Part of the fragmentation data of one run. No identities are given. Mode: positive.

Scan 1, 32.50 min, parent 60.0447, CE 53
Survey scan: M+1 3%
picco 60.0811 int. 999;
picco 60.0447 int. 112

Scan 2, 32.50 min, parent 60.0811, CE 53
picco 60.0811 int. 999;
picco 60.0447 int. 115

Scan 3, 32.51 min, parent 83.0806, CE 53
picco 76.5316 int. 999;
picco 61.1736 int. 934;
picco 78.5872 int. 886

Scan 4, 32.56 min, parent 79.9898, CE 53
picco 71.2240 int. 999;
picco 52.9814 int. 939;
picco 51.5088 int. 918

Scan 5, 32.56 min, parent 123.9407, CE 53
picco 77.0914 int. 999;
picco 79.0542 int. 576;
picco 86.7689 int. 560;
picco 64.8244 int. 432;
picco 67.1734 int. 423;
picco 51.8825 int. 422

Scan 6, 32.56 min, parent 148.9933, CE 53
picco 131.4531 int. 999;
picco 100.6986 int. 930;
picco 71.6488 int. 892;
picco 69.1090 int. 750;
picco 57.1402 int. 701

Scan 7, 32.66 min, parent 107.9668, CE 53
picco 62.9998 int. 999;
picco 52.0149 int. 271

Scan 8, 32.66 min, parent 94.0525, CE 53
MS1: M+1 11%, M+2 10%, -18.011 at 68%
picco 52.0185 int. 999;
picco 68.2789 int. 803;
picco 61.7963 int. 778;
picco 50.9947 int. 735;
picco 62.5662 int. 675;
picco 56.6245 int. 652

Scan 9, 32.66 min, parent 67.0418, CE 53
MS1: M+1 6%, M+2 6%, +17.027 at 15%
picco 67.0292 int. 999;
picco 66.0341 int. 747

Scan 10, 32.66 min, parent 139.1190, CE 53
picco 121.0401 int. 999;
picco 92.1105 int. 841;
picco 98.0606 int. 619;
picco 93.0451 int. 374;
picco 57.9826 int. 328;
picco 56.8959 int. 309

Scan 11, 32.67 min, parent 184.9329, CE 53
picco 92.0004 int. 999;
picco 160.9383 int. 990;
picco 114.9560 int. 951;
picco 58.0321 int. 930

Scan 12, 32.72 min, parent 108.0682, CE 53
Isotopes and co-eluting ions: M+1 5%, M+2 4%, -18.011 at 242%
picco 63.0000 int. 999;
picco 92.0032 int. 516

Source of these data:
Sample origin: Mus musculus
Instrument: Thermo Q Exactive Orbitrap
Study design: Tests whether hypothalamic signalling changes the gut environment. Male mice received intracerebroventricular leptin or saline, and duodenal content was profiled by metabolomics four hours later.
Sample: material: duodenum intestinal content; treatment: intracerebroventricular leptin; dose: 3 µg per mouse; time: 4 h after injection; chromatography: HILIC; Merck SeQuant ZIC-HILIC (150 x 2.1 mm, 5 µm)
Title: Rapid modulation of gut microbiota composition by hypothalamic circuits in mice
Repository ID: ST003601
